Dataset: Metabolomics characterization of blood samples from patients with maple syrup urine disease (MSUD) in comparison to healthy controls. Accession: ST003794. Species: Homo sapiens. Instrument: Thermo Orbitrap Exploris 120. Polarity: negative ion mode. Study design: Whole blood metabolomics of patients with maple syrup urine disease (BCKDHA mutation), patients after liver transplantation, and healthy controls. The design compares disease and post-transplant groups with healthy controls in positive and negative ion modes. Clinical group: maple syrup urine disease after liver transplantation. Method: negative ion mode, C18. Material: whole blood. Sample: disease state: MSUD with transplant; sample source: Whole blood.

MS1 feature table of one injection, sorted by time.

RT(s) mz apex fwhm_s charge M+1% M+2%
143 804.6111 5.8e4 5 - - -
143 557.3209 6.5e5 4 1 36 -
143 384.2614 3.6e5 3 - - -
143 361.2360 2.8e5 4 - - -
143 530.3020 2.5e5 2 - - -
143 490.2940 1.9e5 4 - - -
143 568.3256 1.9e5 2 - - -
143 774.5659 1.8e5 1 - - -
143 626.2768 1.4e5 3 1 51 -
143 313.0787 1.4e5 4 - - -
143 648.3883 1.2e5 6 - - -
143 138.5877 1.2e5 3 - - -
143 638.3678 1.0e5 4 - - -
143 730.3088 9.3e4 2 - - -
143 439.3794 7.7e4 5 - - -
143 858.4773 6.4e4 4 - - -
144 511.4006 5.5e5 11 - - -
144 636.3498 5.4e5 4 1 42 -
144 652.3833 2.7e5 3 1 38 -
144 559.4736 2.2e5 2 1 33 -
144 341.2505 2.0e5 4 - - -
144 518.2891 1.6e5 4 - - -
144 325.2387 1.1e5 2 - - -
144 606.3415 9.1e4 6 - - -
144 922.5008 8.8e4 2 - - -
144 136.0265 8.4e4 21 - - -
144 678.3986 8.3e4 5 - - -
144 688.3830 7.5e4 5 - - -
144 293.1757 7.2e4 3 - - -
144 157.0870 7.2e4 4 - - -
144 455.1951 7.1e4 2 - - -
144 930.4983 5.9e4 2 - - -
144 582.3416 3.3e5 4 - - -
144 504.3097 3.0e5 4 1 27 -
144 736.4927 2.8e5 9 - - -
144 611.5076 1.5e5 4 - - -
144 393.2854 1.2e5 16 - - -
144 596.3573 9.2e4 2 - - -
144 399.2743 8.7e4 3 - - -
144 165.0193 8.3e4 7 - - -
144 381.3376 7.6e4 4 - - -
144 563.4318 7.0e4 4 - - -
144 122.0234 6.8e4 2 - - -
144 566.3464 6.7e5 4 1 25 -
144 788.5444 3.2e5 9 - - -
144 792.5550 2.6e5 14 - - -
144 947.6104 2.5e5 2 1 48 -
144 495.2731 2.0e5 3 - - -
144 728.5600 1.7e5 18 - - -
144 802.5967 1.4e5 10 - - -
144 590.3464 1.2e5 4 - - -
144 662.3668 1.2e5 8 - - -
144 510.3438 1.1e5 12 - - -
144 652.3466 7.2e4 3 - - -
144 220.9602 6.4e4 2 - - -
144 591.4633 4.3e5 14 1 44 -
144 814.5604 4.2e5 20 - - -
144 534.2816 2.0e5 3 - - -
144 552.2038 1.6e5 4 - - -
144 921.4981 1.4e5 4 - - -
144 397.3323 1.4e5 6 - - -
144 328.2316 1.2e5 2 - - -
144 566.4508 8.8e4 11 - - -
144 521.3849 8.6e4 12 - - -
144 506.3254 8.4e4 4 - - -
144 491.3379 7.8e4 13 - - -
144 789.5267 7.3e4 3 - - -
144 777.5534 6.4e4 4 - - -
145 300.2626 3.4e5 4 - - -
145 389.2828 2.3e5 4 1 33 -
145 413.2910 1.9e5 5 - - -
145 666.3624 1.7e5 5 1 36 -
145 578.2192 1.4e5 3 - - -
145 481.3535 1.3e5 4 - - -
145 560.2973 1.2e5 4 - - -
145 421.2991 1.0e5 16 - - -
145 620.3570 1.0e5 11 - - -
145 696.3730 9.3e4 3 - - -
145 563.3356 8.7e4 2 - - -
145 479.3744 8.0e4 14 - - -
145 690.3986 7.8e4 6 - - -
145 355.2643 7.7e4 2 - - -
145 607.4581 7.4e4 5 - - -
145 582.5105 5.9e4 2 - - -
145 392.2924 5.9e5 39 - - -
145 447.3481 5.8e5 9 1 34 -
145 842.5822 2.3e5 8 - - -
145 532.3052 2.3e5 4 1 31 -
145 737.4962 1.7e5 9 - - -
145 609.4737 1.5e5 8 - - -
145 550.3151 1.4e5 9 - - -
145 429.2792 1.4e5 2 - - -
145 742.4450 1.2e5 3 - - -
145 610.3728 1.2e5 3 - - -
145 666.3992 1.0e5 3 - - -
145 447.3119 8.1e4 5 - - -
145 333.2648 6.0e5 3 1 20 -
145 315.2541 2.7e5 4 - - -
145 729.3835 2.7e5 3 1 45 -
145 565.4475 1.9e5 11 - - -
145 914.5035 1.4e5 10 1 51 -
145 843.4853 1.1e5 11 - - -
145 824.4721 9.9e4 7 - - -
145 343.2662 9.1e4 2 - - -
145 145.0268 8.8e4 11 - - -
145 694.3935 8.4e4 3 - - -
145 680.3781 8.1e4 4 - - -
145 684.3727 7.6e4 2 - - -
145 680.4147 2.1e5 4 - - -
145 391.2813 9.3e4 3 - - -
145 646.3725 8.4e4 2 - - -
145 109.0156 8.0e4 5 - - -
145 752.5588 7.7e4 5 - - -
145 660.3886 7.0e4 3 - - -
145 492.3098 6.4e4 2 - - -
146 826.5604 2.8e5 11 - - -
146 531.3734 1.3e5 4 - - -
146 697.3570 1.2e5 4 - - -
146 709.6100 9.7e4 18 - - -
146 405.2840 9.2e4 3 - - -
146 873.4962 8.5e4 7 - - -
146 805.4396 7.5e4 3 - - -
146 339.2905 6.3e4 2 - - -
146 482.2545 1.6e5 11 2 65 -
146 793.5585 1.4e5 13 - - -
146 477.3587 1.2e5 10 - - -
146 319.2491 1.0e5 4 - - -
146 403.2652 9.9e4 4 - - -
146 552.3308 9.0e4 2 - - -
146 372.2578 7.9e4 6 - - -
146 751.5483 7.8e4 4 - - -
146 168.9893 7.4e4 4 - - -
146 571.4368 7.3e4 6 - - -
146 602.3465 6.2e4 2 - - -
146 493.3900 6.8e5 9 - - -
146 359.2803 3.6e5 4 1 27 -
146 842.4827 1.7e5 8 - - -
146 327.2906 1.4e5 7 - - -
146 481.2998 1.4e5 2 - - -
146 462.2674 1.0e5 5 - - -
146 66.5914 9.6e4 2 - - -
146 681.4178 9.4e4 4 - - -
146 605.3656 8.8e4 2 - - -
146 860.4927 8.3e4 6 - - -
146 135.8948 6.5e4 6 - - -
147 435.3481 2.2e5 12 1 36 -
147 608.3206 1.4e5 3 - - -
147 390.2682 1.3e5 3 - - -
147 772.5130 9.4e4 5 - - -
147 345.2647 9.1e4 3 - - -
147 610.2472 6.3e4 2 - - -
147 295.2643 5.7e5 3 1 22 -
147 602.4277 4.8e5 9 1 37 -
147 640.3468 4.2e5 3 1 32 -
147 530.3700 3.3e5 8 - - -
147 844.4980 3.0e5 12 1 54 -
147 636.3882 1.8e5 4 - - -
147 611.4897 1.4e5 7 - - -
147 764.6004 8.8e4 11 - - -
147 457.3173 8.8e4 2 - - -
147 399.2686 6.8e4 2 - - -
147 118.0365 6.7e4 2 - - -
147 692.3783 6.7e4 2 - - -
147 538.3517 4.2e5 4 1 34 -
147 759.4455 1.6e5 8 - - -
147 623.3398 1.6e5 5 - - -
147 639.3570 1.3e5 9 - - -
147 706.3938 1.3e5 5 - - -
147 789.4442 9.0e4 2 - - -
147 557.3891 8.1e4 1 - - -
147 559.2925 7.3e4 3 - - -
147 600.5040 7.0e4 2 - - -
147 519.4056 3.7e5 8 - - -
147 725.3885 3.4e5 2 1 36 -
147 827.5640 1.6e5 9 - - -
147 301.2174 7.5e4 2 - - -
147 786.4684 7.3e4 1 - - -
148 546.2816 3.2e5 4 1 30 -
148 508.2819 1.9e5 3 - - -
148 740.4721 1.9e5 4 1 42 -
148 640.2404 1.9e5 4 1 51 44
148 327.2542 9.0e4 4 - - -
148 668.3780 8.2e4 3 - - -
148 161.9356 7.8e4 5 - - -
148 116.9208 6.8e4 3 - - -
148 624.2248 6.5e4 1 - - -
148 341.1961 6.3e4 2 - - -
148 622.3361 5.4e5 4 - - -
148 473.3638 3.1e5 7 1 42 -
148 464.2843 1.4e5 2 - - -
148 536.3593 1.3e5 4 - - -
148 538.3152 1.2e5 4 - - -
148 161.9136 1.2e5 7 - - -
148 640.3616 9.6e4 5 - - -
148 550.3516 6.3e4 2 - - -
148 423.3481 2.8e5 7 - - -
148 694.4301 1.9e5 3 1 38 -
148 707.5946 1.5e5 15 1 68 -
148 469.3901 1.4e5 5 - - -
148 441.3950 1.3e5 4 - - -
148 534.3203 9.1e4 3 - - -
148 508.3497 9.0e4 8 - - -
148 592.3622 9.0e4 8 - - -
148 668.4566 7.3e4 7 - - -
148 394.3327 6.7e4 2 - - -
148 682.3937 2.5e5 4 - - -
148 606.3782 1.9e5 6 1 39 -
148 667.3877 7.3e4 3 - - -
148 570.4822 6.4e4 2 - - -
149 479.2838 3.5e5 3 1 30 -
149 514.2443 9.7e4 3 - - -
149 562.2556 7.3e4 2 - - -
149 568.3622 5.6e5 5 - - -
149 717.5187 1.7e5 2 1 47 -
149 594.3414 1.4e5 4 - - -
149 516.3097 1.1e5 4 - - -
149 654.4589 1.0e5 6 - - -
149 424.3516 9.0e4 5 - - -
149 719.4506 6.5e4 4 - - -
149 389.2704 6.2e4 3 - - -
149 560.3358 1.8e5 7 - - -
149 562.3517 1.8e5 4 - - -
149 582.4014 1.0e5 8 - - -
149 161.0627 9.6e4 8 - - -
149 920.5503 9.5e4 6 - - -
149 530.3254 8.0e4 4 - - -
149 609.7466 7.7e4 2 - - -
149 830.4826 7.6e4 4 - - -
149 412.2858 2.8e5 4 - - -
149 411.3480 2.7e5 6 1 31 -
149 491.3381 2.7e5 4 - - -
149 494.3933 2.4e5 8 - - -
149 466.2939 2.4e5 4 - - -
149 556.3855 2.1e5 6 - - -
149 905.5037 1.2e5 7 1 86 -
149 482.7563 8.6e4 4 - - -
149 722.4616 8.6e4 3 - - -
149 203.9461 7.3e4 3 - - -
149 664.4197 6.4e4 2 - - -
150 506.2907 6.0e5 4 1 31 -
150 719.5347 4.0e5 9 - - -
150 342.2472 1.8e5 5 - - -
150 475.2814 1.7e5 5 - - -
150 512.3593 1.1e5 7 - - -
150 511.3039 1.0e5 3 - - -
150 528.3543 1.0e5 2 - - -
150 706.6356 9.0e4 14 - - -
150 770.4976 8.9e4 5 - - -
150 84.3967 7.8e4 4 - - -
150 477.3222 7.7e4 3 - - -
150 737.5304 6.6e4 4 - - -
150 443.2950 7.6e5 5 1 26 -
150 630.4588 3.1e5 6 - - -
150 818.4826 2.8e5 10 1 43 -
150 543.2205 1.7e5 4 - - -
150 508.3049 1.4e5 5 - - -
150 357.2799 1.1e5 4 - - -
150 535.3044 8.0e4 3 - - -
150 678.4353 7.1e4 2 - - -
150 580.3857 6.7e4 4 - - -
150 156.9446 6.4e4 4 - - -
150 436.3517 5.8e4 1 - - -
150 461.3639 1.1e5 7 - - -
150 81.5060 8.9e4 8 - - -
150 479.2720 8.6e4 4 - - -
150 917.5222 7.8e4 6 - - -
151 708.4459 2.6e5 3 1 43 -
151 526.3514 1.9e5 3 - - -
151 657.4779 1.8e5 8 - - -
151 698.2868 1.1e5 2 - - -
151 358.2963 1.1e5 2 - - -
151 648.3519 1.1e5 2 - - -
151 85.1715 6.8e4 5 - - -
151 437.2673 2.4e5 4 - - -
151 449.2692 1.5e5 6 - - -
151 552.3678 8.4e4 2 - - -
151 116.9209 5.9e4 2 - - -
151 566.3830 4.6e5 4 - - -
151 800.4721 2.9e5 10 1 47 -
151 692.4509 2.6e5 3 - - -
151 494.3126 1.3e5 3 - - -
151 439.3794 1.3e5 4 - - -
151 438.2703 1.3e5 11 - - -
151 384.3119 7.8e4 1 - - -
151 579.3499 7.3e4 2 - - -
151 393.2942 7.0e4 3 - - -
151 386.2734 7.1e5 6 - - -
151 827.4914 1.7e5 11 - - -
151 432.3201 1.3e5 4 - - -
151 664.3832 1.3e5 4 - - -
152 166.9937 3.6e5 119 - - -
152 763.5969 1.9e5 13 - - -
152 465.3177 1.3e5 2 - - -
152 118.0159 1.2e5 19 - - -
152 473.2828 1.1e5 3 - - -
152 477.2971 8.4e4 1 - - -
152 678.3988 5.4e5 3 1 30 -
152 449.3637 5.2e5 11 1 39 -
152 568.4666 3.8e5 8 - - -
152 414.3016 2.0e5 4 - - -
152 701.5939 1.8e5 4 - - -
152 688.3829 1.7e5 3 - - -
152 696.4692 1.6e5 8 - - -
152 851.5645 1.4e5 7 - - -
152 520.4089 1.3e5 11 - - -
152 785.5813 8.3e4 3 - - -
152 301.2385 6.7e5 4 1 20 -
152 415.3066 6.5e5 5 - - -
152 431.3168 4.3e5 3 - - -
152 587.5077 4.2e5 5 1 50 -
152 739.5118 3.8e5 9 1 31 -
152 315.2542 3.3e5 5 - - -
152 899.5119 2.4e5 4 - - -
152 313.0786 2.3e5 4 - - -
152 762.4901 1.4e5 3 - - -
152 705.6234 1.1e5 19 - - -
152 618.3778 1.1e5 12 - - -
152 762.5411 9.3e4 9 - - -
152 384.2579 9.0e4 2 - - -
152 360.2611 6.0e5 5 - - -
152 656.4746 5.5e5 8 - - -
152 900.5244 5.2e5 5 - - -
152 890.5038 4.6e5 7 - - -
152 904.5556 4.3e5 6 1 54 -
152 810.4931 4.0e5 12 - - -
152 316.2539 4.0e5 3 - - -
152 353.2099 3.9e5 2 - - -
152 256.2266 3.9e5 1 - - -
152 355.1584 2.9e5 2 - - -
152 492.3097 2.8e5 2 1 25 -
152 761.5718 2.6e5 9 - - -
152 136.8917 2.3e5 10 - - -
152 690.3986 2.2e5 5 1 53 -
152 789.5094 1.6e5 5 - - -
152 918.5342 1.5e5 8 - - -
152 814.4880 1.3e5 11 - - -
152 877.5253 1.3e5 9 - - -
152 752.5594 1.2e5 2 - - -
152 521.3849 1.1e5 8 - - -
152 594.3780 1.1e5 5 - - -
152 816.4668 1.1e5 11 - - -
152 433.1903 9.4e4 2 - - -
152 165.0409 9.1e4 2 - - -
153 256.2328 6.8e5 4 - - -
153 826.4878 4.2e5 12 - - -
153 464.3149 3.6e5 4 - - -
153 695.4658 3.3e5 8 - - -
153 486.3801 3.2e5 3 - - -
153 590.3829 2.9e5 4 - - -
153 533.4552 2.3e5 3 - - -
153 431.1948 2.3e5 5 - - -
153 501.3951 2.0e5 7 1 42 -
153 892.5180 1.7e5 7 - - -
153 137.0357 1.6e5 36 - - -
153 736.5266 1.5e5 9 - - -
153 916.5191 1.5e5 15 - - -
153 559.4715 1.5e5 3 - - -
153 112.0152 1.1e5 16 - - -
153 820.5349 1.1e5 4 - - -
153 497.1673 1.1e5 5 - - -
153 729.5631 1.1e5 3 - - -
153 136.0265 8.9e4 5 - - -
153 393.2939 8.6e4 5 - - -
153 738.5081 7.2e5 10 - - -
153 387.2727 7.0e5 4 1 23 -
153 601.5235 4.4e5 5 1 56 -
153 256.2274 3.5e5 5 - - -
153 323.2206 3.0e5 3 - - -
153 580.3257 1.8e5 3 - - -
153 432.1927 1.7e5 4 - - -
153 743.4508 1.7e5 6 - - -
153 613.5234 1.7e5 4 - - -
153 214.0187 1.5e5 16 - - -
153 161.0218 1.4e5 33 - - -
153 401.2906 1.3e5 6 - - -
153 721.4817 1.3e5 9 - - -
153 227.0148 1.2e5 9 - - -
153 873.5326 1.1e5 10 - - -
153 121.0296 1.1e5 6 - - -
153 436.7510 8.8e4 3 - - -
153 127.0013 6.2e5 58 - - -
153 573.4527 4.7e5 10 1 44 -
153 745.5501 4.1e5 10 1 44 -
153 898.5089 3.7e5 6 - - -
153 70.3124 2.9e5 3 - - -
153 850.5613 2.3e5 8 - - -
153 403.2642 2.2e5 2 - - -
153 720.5382 2.2e5 7 - - -
153 544.3410 2.1e5 4 1 29 -
153 379.2257 1.5e5 2 - - -
153 712.4923 1.4e5 16 - - -
153 693.4040 1.4e5 8 - - -
153 857.6746 1.3e5 2 - - -
153 349.2361 1.2e5 3 - - -
153 887.5494 8.4e4 2 - - -
153 223.0283 8.4e4 3 - - -
153 888.5245 8.3e4 7 - - -
154 803.4911 7.2e5 5 1 33 17
154 563.5047 5.5e5 3 1 47 -
154 343.2662 4.1e5 4 - - -
